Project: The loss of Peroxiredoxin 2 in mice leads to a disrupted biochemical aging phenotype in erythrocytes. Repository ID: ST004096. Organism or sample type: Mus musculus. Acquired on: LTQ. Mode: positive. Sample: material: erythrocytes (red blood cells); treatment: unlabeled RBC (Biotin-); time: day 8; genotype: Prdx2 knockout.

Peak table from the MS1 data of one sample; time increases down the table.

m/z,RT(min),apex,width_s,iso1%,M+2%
955.7,4.80,7.4e4,4,-,-
769.6,4.80,6.9e4,2,-,-
790.2,4.80,6.6e4,4,-,-
554.3,4.80,5.9e4,2,-,-
952.6,4.80,5.8e4,4,-,-
676.1,4.80,5.3e4,2,-,-
774.0,4.80,4.5e4,4,-,-
560.4,4.80,4.4e4,3,42,-
847.7,4.80,4.0e4,4,-,-
945.1,4.80,3.4e4,4,-,-
559.5,4.80,3.3e4,2,-,-
973.4,4.80,3.3e4,5,-,-
813.0,4.80,3.2e4,2,-,-
312.4,4.80,1.4e4,5,-,-
393.2,4.80,1.1e4,8,-,-
276.0,4.80,1.1e4,4,-,-
577.0,4.80,6.9e4,3,-,-
855.1,4.80,6.3e4,2,-,-
272.1,4.80,6.1e4,2,-,-
824.9,4.80,5.6e4,3,-,-
867.8,4.80,5.4e4,3,-,-
411.8,4.80,3.3e4,3,-,-
208.4,4.80,3.3e4,4,-,-
266.3,4.80,2.8e4,2,-,-
238.1,4.80,1.4e4,2,-,-
970.4,4.81,7.0e4,5,-,-
836.1,4.81,7.0e4,6,-,-
848.9,4.81,6.6e4,4,-,-
929.9,4.81,5.9e4,5,-,-
589.2,4.81,5.2e4,2,-,-
880.0,4.81,3.6e4,4,-,-
686.9,4.81,2.6e4,3,-,-
866.6,4.81,2.1e4,4,-,-
274.2,4.81,1.5e4,4,-,-
897.7,4.82,6.9e4,6,-,-
996.0,4.82,6.8e4,3,-,-
596.7,4.82,6.2e4,2,-,-
677.8,4.82,5.8e4,4,-,-
987.5,4.82,5.6e4,4,82,-
917.7,4.82,4.5e4,8,-,-
875.6,4.82,4.0e4,4,-,-
230.2,4.82,2.0e4,7,-,-
996.4,4.82,6.9e4,2,-,-
874.9,4.82,5.2e4,3,-,-
923.5,4.82,5.0e4,3,-,-
951.2,4.82,4.5e4,1,-,-
905.5,4.82,4.5e4,3,85,-
902.2,4.82,4.4e4,8,-,-
144.2,4.82,1.4e4,4,-,-
322.6,4.82,1.4e4,3,-,-
915.9,4.83,7.2e4,3,-,-
925.6,4.83,7.0e4,3,-,-
739.0,4.83,6.3e4,6,-,-
941.1,4.83,5.7e4,2,57,-
777.4,4.83,5.0e4,5,-,-
544.5,4.83,4.7e4,2,-,-
769.4,4.83,4.3e4,4,-,-
763.9,4.83,4.2e4,4,-,-
537.8,4.83,4.2e4,2,-,-
943.4,4.83,3.6e4,3,-,-
282.2,4.83,1.9e4,2,-,-
287.1,4.83,1.7e4,16,-,-
939.2,4.84,6.9e4,6,-,-
957.2,4.84,6.1e4,4,-,-
626.1,4.84,5.6e4,3,48,-
640.9,4.84,5.5e4,4,-,-
862.5,4.84,5.2e4,5,-,-
799.3,4.84,5.0e4,3,-,-
943.7,4.84,5.0e4,3,-,-
801.5,4.84,3.8e4,4,-,-
965.7,4.84,3.8e4,2,-,-
812.7,4.84,3.0e4,4,-,-
775.5,4.84,2.7e4,3,-,-
442.4,4.84,1.9e4,6,-,-
228.2,4.84,7.1e4,2,-,-
778.2,4.84,6.4e4,3,-,-
642.8,4.84,6.3e4,2,-,-
798.8,4.84,4.9e4,3,-,-
530.2,4.84,3.1e4,3,-,-
748.5,4.84,2.6e4,3,-,-
250.2,4.84,1.8e4,4,-,-
648.2,4.85,6.9e4,2,-,-
993.7,4.85,6.6e4,3,-,-
768.8,4.85,6.4e4,3,-,-
555.4,4.85,6.3e4,4,-,-
931.0,4.85,6.2e4,2,60,-
572.3,4.85,6.0e4,2,-,-
786.4,4.85,5.9e4,2,49,-
807.7,4.85,5.6e4,7,-,-
663.1,4.85,4.5e4,3,-,-
526.2,4.85,4.0e4,3,-,-
565.6,4.85,3.7e4,3,-,-
836.8,4.86,6.9e4,5,-,-
804.4,4.86,6.9e4,3,-,-
680.5,4.86,6.4e4,2,-,-
563.3,4.86,6.3e4,3,-,-
847.3,4.86,5.8e4,3,51,-
751.8,4.86,5.5e4,5,-,-
800.3,4.86,5.2e4,3,-,-
784.5,4.86,4.7e4,3,-,-
929.2,4.86,4.3e4,3,-,-
584.9,4.86,3.8e4,1,-,-
640.2,4.86,2.7e4,4,-,-
861.0,4.86,2.5e4,4,-,-
824.6,4.86,7.2e4,4,-,-
821.7,4.86,6.7e4,1,-,-
830.8,4.86,6.2e4,5,-,-
904.6,4.86,5.2e4,3,-,-
849.3,4.86,4.7e4,3,-,-
951.7,4.86,4.0e4,3,-,-
773.7,4.86,3.3e4,9,-,-
747.8,4.86,3.1e4,4,-,-
971.7,4.86,2.8e4,5,-,-
702.6,4.86,2.1e4,3,-,-
679.8,4.86,1.7e4,6,-,-
326.3,4.86,1.1e4,4,-,-
831.7,4.87,6.5e4,5,-,-
840.6,4.87,6.5e4,3,-,-
697.2,4.87,6.0e4,4,-,-
978.5,4.87,4.9e4,3,-,-
692.2,4.87,3.7e4,4,-,-
614.7,4.87,2.5e4,3,-,-
726.6,4.87,2.0e4,2,-,-
459.4,4.87,1.7e4,3,-,-
867.0,4.88,6.7e4,5,-,-
637.0,4.88,5.8e4,3,-,-
768.3,4.88,4.7e4,5,-,-
940.7,4.88,4.7e4,3,-,-
965.9,4.88,4.4e4,2,-,-
907.5,4.88,4.3e4,3,-,-
638.0,4.88,4.1e4,2,-,-
656.5,4.88,3.3e4,3,-,-
498.4,4.88,3.3e4,3,-,-
785.0,4.88,3.0e4,4,-,-
984.4,4.88,2.8e4,4,-,-
997.5,4.88,2.6e4,4,-,-
886.9,4.89,7.3e4,5,-,-
855.8,4.89,3.6e4,3,-,-
995.5,4.89,3.1e4,5,-,-
577.5,4.89,2.7e4,2,-,-
194.0,4.89,2.7e4,4,-,-
132.2,4.89,2.1e4,4,-,-
966.6,4.89,2.0e4,2,-,-
319.0,4.89,1.7e4,4,-,-
946.5,4.89,3.8e4,5,-,-
975.5,4.89,3.5e4,3,-,-
772.9,4.89,2.5e4,4,-,-
729.0,4.89,2.5e4,2,-,-
948.4,4.89,2.4e4,7,-,-
664.3,4.89,1.5e4,5,-,-
858.8,4.90,4.1e4,3,-,-
208.2,4.90,3.2e4,19,-,-
412.1,4.90,2.6e4,4,-,-
924.4,4.90,2.1e4,4,-,-
913.0,4.90,2.0e4,3,-,-
323.2,4.90,1.8e4,5,-,-
365.2,4.90,1.7e4,2,-,-
467.2,4.90,1.1e4,4,-,-
404.1,4.91,3.8e4,1,-,-
409.1,4.91,2.8e4,4,-,-
944.4,4.91,2.7e4,3,-,-
686.3,4.91,5.5e4,1,-,-
830.9,4.91,4.7e4,2,-,-
887.2,4.91,4.1e4,4,-,-
808.2,4.91,3.4e4,2,-,-
488.2,4.91,2.8e4,2,-,-
803.9,4.91,2.1e4,2,-,-
787.0,4.91,2.0e4,5,-,-
987.3,4.91,1.8e4,4,-,-
119.0,4.91,1.5e4,14,-,-
291.1,4.91,1.3e4,3,-,-
408.2,4.91,1.2e4,6,-,-
310.2,4.91,1.1e4,4,-,-
218.0,4.92,7.0e4,2,-,-
857.9,4.92,3.4e4,3,-,-
219.1,4.92,2.7e4,6,-,-
247.1,4.92,2.5e4,4,-,-
619.1,4.92,1.5e4,2,-,-
368.4,4.92,1.5e4,7,-,-
262.0,4.93,4.0e4,3,-,-
267.2,4.93,2.7e4,3,-,-
804.9,4.93,2.2e4,4,-,-
872.5,4.93,2.1e4,4,-,-
809.6,4.93,1.9e4,5,-,-
684.2,4.93,1.6e4,3,-,-
473.4,4.93,1.4e4,3,-,-
320.3,4.93,1.3e4,2,-,-
925.4,4.93,1.3e4,6,-,-
574.1,4.93,1.2e4,5,-,-
825.1,4.94,6.6e4,4,-,-
304.3,4.94,6.4e4,2,-,-
868.6,4.94,5.1e4,1,-,-
344.2,4.94,4.4e4,2,-,-
880.8,4.94,4.2e4,3,-,-
749.9,4.94,3.6e4,3,-,-
305.2,4.94,3.1e4,4,-,-
261.2,4.94,2.3e4,5,-,-
747.4,4.94,1.8e4,3,-,-
676.4,4.94,1.6e4,4,-,-
385.1,4.94,1.2e4,5,-,-
764.3,4.94,1.2e4,6,-,-
209.1,4.94,4.7e4,14,-,-
288.2,4.94,3.1e4,2,-,-
928.2,4.94,2.9e4,2,-,-
921.0,4.94,2.2e4,3,-,-
236.1,4.94,2.1e4,12,-,-
756.2,4.94,1.5e4,4,-,-
724.0,4.94,1.3e4,3,-,-
356.1,4.95,7.1e4,2,-,-
586.3,4.95,4.8e4,2,-,-
856.2,4.95,4.5e4,4,-,-
635.4,4.95,4.3e4,2,-,-
410.7,4.95,4.3e4,2,-,-
399.3,4.95,4.1e4,3,-,-
630.2,4.95,2.8e4,3,-,-
840.2,4.95,2.8e4,3,-,-
361.3,4.95,2.7e4,3,-,-
960.6,4.95,2.6e4,5,-,-
319.2,4.95,1.8e4,2,-,-
792.4,4.95,1.7e4,3,-,-
424.2,4.95,1.6e4,6,-,-
439.5,4.95,1.5e4,5,-,-
480.2,4.95,1.1e4,3,-,-
885.3,4.96,5.1e4,5,-,-
346.2,4.96,4.0e4,3,-,-
348.2,4.96,1.7e4,6,-,-
942.9,4.96,1.5e4,5,-,-
138.2,4.96,1.1e4,17,-,-
410.0,4.97,4.9e4,4,-,-
807.0,4.97,4.3e4,2,-,-
413.1,4.97,4.2e4,4,-,-
805.3,4.97,4.1e4,2,-,-
495.5,4.97,3.6e4,3,-,-
864.9,4.97,3.2e4,6,-,-
844.4,4.97,3.1e4,3,-,-
347.1,4.97,2.8e4,4,-,-
827.8,4.97,2.8e4,5,46,-
809.0,4.97,2.7e4,3,-,-
524.1,4.97,2.4e4,7,-,-
407.4,4.97,1.9e4,6,-,-
447.3,4.97,1.8e4,3,-,-
524.9,4.97,1.7e4,3,-,-
490.3,4.97,1.6e4,6,-,-
461.4,4.97,1.4e4,8,-,-
101.1,4.97,1.3e4,3,-,-
322.4,4.97,1.3e4,4,-,-
423.4,4.97,1.2e4,2,-,-
425.3,4.97,1.1e4,5,-,-
971.1,4.97,6.6e4,2,-,-
887.6,4.97,4.0e4,4,-,-
798.0,4.97,3.2e4,6,-,-
857.3,4.97,2.9e4,3,-,-
122.3,4.97,1.7e4,8,-,-
146.1,4.97,1.3e4,12,-,-
701.6,4.98,2.6e4,4,-,-
876.6,4.98,2.3e4,5,-,-
821.8,4.98,2.0e4,2,-,-
222.2,4.98,1.8e4,9,-,-
113.2,4.98,1.7e4,7,-,-
483.6,4.98,1.6e4,5,-,-
934.7,4.98,1.5e4,3,-,-
979.8,4.98,1.4e4,3,-,-
520.2,4.98,1.3e4,3,-,-
372.2,4.98,1.2e4,5,-,-
699.5,4.98,1.1e4,4,-,-
255.2,4.99,3.4e4,4,-,-
852.4,4.99,2.8e4,3,-,-
369.3,4.99,1.2e4,3,-,-
789.6,4.99,4.9e4,3,-,-
959.6,4.99,3.7e4,5,-,-
576.2,4.99,2.9e4,2,-,-
606.2,4.99,2.6e4,3,-,-
845.6,5.00,3.5e4,2,-,-
160.3,5.00,2.8e4,13,-,-
892.2,5.00,2.4e4,4,-,-
434.3,5.00,1.7e4,3,-,-
770.8,5.00,1.4e4,4,-,-
721.5,5.00,1.2e4,4,-,-
311.2,5.01,5.4e4,2,-,-
411.0,5.01,4.4e4,4,-,-
711.2,5.01,3.8e4,2,53,-
706.3,5.01,2.9e4,4,50,-
962.6,5.01,2.5e4,4,83,-
997.0,5.01,1.9e4,3,-,-
500.3,5.01,1.8e4,7,-,-
637.6,5.01,1.3e4,2,-,-
741.9,5.01,1.2e4,3,-,-
411.8,5.02,4.8e4,3,-,-
517.4,5.02,2.9e4,2,-,-
242.2,5.02,2.6e4,4,-,-
512.2,5.02,2.4e4,2,-,-
883.6,5.02,2.3e4,4,-,-
505.4,5.02,1.9e4,10,-,-
436.3,5.02,1.5e4,7,-,-
572.1,5.02,1.2e4,8,-,-
768.0,5.02,2.7e4,7,-,-
750.3,5.02,2.4e4,5,-,-
940.1,5.02,1.4e4,3,-,-
165.0,5.03,6.2e4,46,-,-
879.7,5.03,2.4e4,6,-,-
855.1,5.03,2.2e4,3,-,-
692.1,5.03,1.7e4,3,-,-
858.5,5.03,1.4e4,5,-,-
253.1,5.04,5.7e4,2,-,-
526.3,5.04,2.0e4,3,-,-
794.5,5.04,1.9e4,4,-,-
927.5,5.04,1.9e4,4,-,-
715.4,5.04,1.2e4,6,-,-
570.5,5.04,3.7e4,3,-,-
769.1,5.04,2.9e4,3,-,-
754.7,5.04,2.4e4,6,-,-
536.2,5.04,2.0e4,4,-,-
424.1,5.04,1.7e4,4,-,-
451.1,5.04,1.5e4,6,-,-
649.4,5.05,6.6e4,2,32,-
937.4,5.05,5.7e4,3,-,-
959.9,5.05,4.0e4,3,-,-
690.3,5.05,4.0e4,3,-,-
691.2,5.05,3.1e4,3,-,-
729.0,5.05,2.0e4,4,-,-
408.4,5.05,1.6e4,4,-,-
514.1,5.05,1.5e4,3,-,-
819.0,5.05,1.1e4,5,-,-
590.3,5.05,1.1e4,3,-,-
806.0,5.06,5.8e4,2,62,-
826.2,5.06,5.8e4,5,-,-
600.3,5.06,5.7e4,3,45,-
410.3,5.06,5.4e4,3,-,-
882.2,5.06,4.6e4,4,-,-
686.3,5.06,4.6e4,2,46,-
412.5,5.06,4.5e4,4,-,-
810.1,5.06,4.4e4,2,-,-
326.3,5.06,4.4e4,2,-,-
824.3,5.06,4.1e4,3,-,-
556.2,5.06,3.9e4,3,51,-
693.4,5.06,3.8e4,2,-,-
827.6,5.06,3.8e4,3,-,-
644.3,5.06,3.7e4,2,48,-
104.2,5.06,3.4e4,3,-,-
313.2,5.06,3.3e4,6,-,-
296.0,5.06,3.1e4,8,-,-
350.3,5.06,3.1e4,3,-,-
850.4,5.06,2.9e4,2,-,-
281.2,5.06,2.9e4,3,-,-
321.3,5.06,2.3e4,11,-,-
688.3,5.06,2.3e4,2,55,-
308.2,5.06,2.1e4,11,-,-
310.2,5.06,1.9e4,7,-,-
732.1,5.06,1.9e4,4,52,-
491.4,5.06,1.8e4,2,-,-
490.3,5.06,1.7e4,7,-,-
671.0,5.06,1.7e4,3,-,-
801.3,5.06,1.5e4,2,-,-
519.6,5.06,1.3e4,3,-,-
105.1,5.06,1.3e4,17,-,-
449.3,5.06,1.3e4,6,-,-
430.4,5.06,1.3e4,3,-,-
522.5,5.06,1.3e4,6,-,-
263.2,5.07,4.8e4,3,-,-
214.2,5.07,4.7e4,3,-,-
300.2,5.07,4.0e4,3,-,-
384.1,5.07,3.3e4,3,-,-
371.2,5.07,1.9e4,8,-,-
353.2,5.07,1.8e4,4,-,-
511.5,5.07,1.4e4,3,-,-
971.2,5.07,6.4e4,2,-,-
285.3,5.07,5.8e4,2,-,-
383.2,5.07,2.3e4,3,-,-
722.5,5.07,1.2e4,3,-,-
144.2,5.07,1.1e4,12,-,-
435.1,5.08,6.2e4,7,-,-
299.2,5.08,5.7e4,2,-,-
805.1,5.08,5.6e4,5,-,-
836.1,5.08,4.3e4,6,-,-
294.1,5.08,4.0e4,6,-,-
453.4,5.08,3.8e4,4,-,-
259.2,5.08,3.7e4,3,-,-
378.2,5.08,3.3e4,3,-,-
477.4,5.08,3.2e4,4,-,-
287.1,5.08,3.1e4,5,-,-
803.7,5.08,2.7e4,5,-,-
261.2,5.08,2.6e4,6,-,-
783.6,5.08,2.5e4,2,-,-
977.9,5.08,2.1e4,3,-,-
683.9,5.08,1.9e4,4,-,-
495.3,5.08,1.8e4,3,-,-
732.8,5.08,1.6e4,4,-,-
919.6,5.08,1.6e4,4,-,-
816.8,5.08,1.5e4,3,-,-
456.2,5.08,1.5e4,4,-,-
527.6,5.08,1.4e4,4,-,-
708.5,5.08,1.3e4,8,-,-
577.2,5.08,1.2e4,3,-,-
550.0,5.08,1.2e4,2,-,-
667.4,5.08,1.2e4,3,-,-
507.3,5.08,1.2e4,5,-,-
695.7,5.08,1.1e4,3,-,-
484.2,5.09,3.0e4,7,-,-
361.6,5.09,1.8e4,2,-,-
379.2,5.09,1.8e4,11,-,-
